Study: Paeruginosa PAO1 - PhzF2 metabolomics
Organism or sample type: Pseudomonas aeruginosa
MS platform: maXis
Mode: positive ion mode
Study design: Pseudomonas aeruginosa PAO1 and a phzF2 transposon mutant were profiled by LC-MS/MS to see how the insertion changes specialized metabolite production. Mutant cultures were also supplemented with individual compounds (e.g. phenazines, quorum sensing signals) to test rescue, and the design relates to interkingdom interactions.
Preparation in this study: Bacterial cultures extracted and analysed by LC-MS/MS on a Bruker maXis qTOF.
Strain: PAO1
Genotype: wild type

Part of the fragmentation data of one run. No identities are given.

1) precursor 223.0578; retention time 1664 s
strong (>30%): 191.000 207.031 209.013
medium (5-30%): 133.016 151.022 178.968 179.059 188.988 189.027 192.003 193.006 194.994 208.035 210.016

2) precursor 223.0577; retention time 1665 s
strong (>30%): 191.002 207.034 209.013
medium (5-30%): 151.021 162.969 164.985 169.038 179.060 192.002 193.000 196.979 208.033 210.015 211.006

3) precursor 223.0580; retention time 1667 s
strong (>30%): 191.001 207.035 209.012 210.012
medium (5-30%): 118.999 151.026 169.034 171.012 178.967 192.001 196.978 208.034 211.009 214.986

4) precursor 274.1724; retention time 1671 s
strong (>30%): 159.068
medium (5-30%): 115.053 129.075 160.070 161.058 162.058 163.055 166.999 173.079 175.066 186.094 187.097 203.014 242.162

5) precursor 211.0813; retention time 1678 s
strong (>30%): 169.076 193.076
medium (5-30%): 115.054 140.051 141.056 142.065 154.074 166.063 167.060 170.085 186.077 192.071 193.111 194.080

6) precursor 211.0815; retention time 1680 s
strong (>30%): 169.076 193.077
medium (5-30%): 80.978 115.054 140.051 141.057 166.067 167.060 168.070 169.107 170.080 185.072 192.070 194.078

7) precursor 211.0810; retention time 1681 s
strong (>30%): 169.076 193.075
medium (5-30%): 115.055 116.056 140.050 142.066 166.066 167.062 168.067 170.079 185.074 186.072 192.071 194.074

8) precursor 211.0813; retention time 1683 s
strong (>30%): 167.061 169.077 193.077
medium (5-30%): 108.048 115.053 139.053 140.051 142.069 166.063 168.069 170.080 185.073 192.073 194.080

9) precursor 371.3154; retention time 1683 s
strong (>30%): 268.263
medium (5-30%): 123.118 211.208 269.267
weak (<5%): 98.105 105.070 111.116 118.029 123.089 150.092 184.148 212.205 235.060 268.851

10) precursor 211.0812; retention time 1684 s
strong (>30%): 169.076 193.077
medium (5-30%): 115.054 140.054 142.067 166.064 167.062 168.066 170.079 192.067
weak (<5%): 139.055 141.056 182.082 195.079

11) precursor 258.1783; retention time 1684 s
strong (>30%): 159.069 172.076
medium (5-30%): 130.063 132.097 145.054 146.060 158.061 160.073 173.081 177.049 178.037 184.073 225.045
weak (<5%): 162.069

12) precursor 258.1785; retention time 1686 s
strong (>30%): 159.069 172.075
medium (5-30%): 160.070 173.082 174.084 200.105
weak (<5%): 118.061 131.073 139.991 144.057 158.061 175.057 186.096 189.111

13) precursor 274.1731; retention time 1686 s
strong (>30%): 159.067 172.075
medium (5-30%): 144.043 158.062 160.073 162.055 163.055 173.081 175.063 176.069 186.091 187.093 200.110 214.121

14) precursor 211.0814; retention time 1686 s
strong (>30%): 115.057 169.077 193.077
medium (5-30%): 116.058 118.920 140.049 166.059 167.062 168.068 170.077 183.087 192.065 193.036 194.076

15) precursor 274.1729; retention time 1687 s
strong (>30%): 159.069 172.076 186.092
medium (5-30%): 130.064 158.060 160.072 162.055 163.061 173.083 176.068 200.106 214.122 256.166
weak (<5%): 144.048

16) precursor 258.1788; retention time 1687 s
strong (>30%): 159.068 172.076
medium (5-30%): 130.067 160.072 173.083 174.093 186.091
weak (<5%): 131.071 147.063 158.064 161.101 170.082 188.106 202.082

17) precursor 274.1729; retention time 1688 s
strong (>30%): 159.069
medium (5-30%): 120.045 130.066 144.045 158.060 160.070 162.056 172.077 173.082 186.093 187.095 214.124
weak (<5%): 175.063 200.110

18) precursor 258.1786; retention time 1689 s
strong (>30%): 159.068 172.076
medium (5-30%): 128.044 160.072 163.116 173.082 174.090 187.907
weak (<5%): 157.183 158.055 159.096 186.092 200.104

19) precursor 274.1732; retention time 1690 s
strong (>30%): 159.068 162.055
medium (5-30%): 120.045 130.065 160.071 172.077 173.082 175.060 176.071 186.091 187.095 200.106 214.125 256.170

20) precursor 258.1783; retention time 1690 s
strong (>30%): 159.069 172.074
medium (5-30%): 113.060 128.065 130.063 138.986 160.073 173.084 173.152 175.057 184.071 186.089 187.099

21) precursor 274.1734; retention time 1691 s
strong (>30%): 159.068 162.055 172.077 186.093
medium (5-30%): 120.043 146.060 158.061 160.071 163.058 173.081 175.064 176.073 187.096
weak (<5%): 116.047

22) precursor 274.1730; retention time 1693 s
strong (>30%): 159.068 172.077 186.092
medium (5-30%): 144.044 158.060 160.073 162.055 173.084 175.064 200.108 214.120 256.169
weak (<5%): 187.094 210.992

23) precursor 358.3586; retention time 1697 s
strong (>30%): 106.086 340.356 342.363
medium (5-30%): 296.336 341.358

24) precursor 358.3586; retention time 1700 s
strong (>30%): 106.088 340.356
medium (5-30%): 263.201 315.358 317.140 342.357

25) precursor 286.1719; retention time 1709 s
strong (>30%): 184.078 198.091
medium (5-30%): 146.059 158.060 159.069 172.075 175.061 183.068 185.082 186.057 186.090 212.107 226.123 240.139

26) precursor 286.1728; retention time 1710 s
strong (>30%): 159.068 172.076 184.075 198.092
medium (5-30%): 146.061 158.061 160.073 162.055 174.055 175.063 185.082 186.056 199.095 240.139

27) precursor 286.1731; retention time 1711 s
strong (>30%): 184.076 198.092
medium (5-30%): 146.060 158.060 159.068 160.074 162.055 172.076 183.069 185.082 186.055 199.096 212.108 240.139

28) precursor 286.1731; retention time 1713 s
strong (>30%): 159.068 184.076 198.092
medium (5-30%): 146.061 158.061 162.056 172.076 183.069 185.083 186.055 199.096 212.107 226.122 240.139

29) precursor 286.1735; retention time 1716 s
strong (>30%): 159.068 184.077 198.092
medium (5-30%): 158.060 160.075 162.055 172.076 183.068 185.083 186.056 199.096 212.107 226.124 240.139

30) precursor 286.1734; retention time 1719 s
strong (>30%): 159.068 184.076 198.092
medium (5-30%): 146.061 158.061 162.055 172.076 183.068 185.082 186.055 199.096 212.107 226.123 240.139
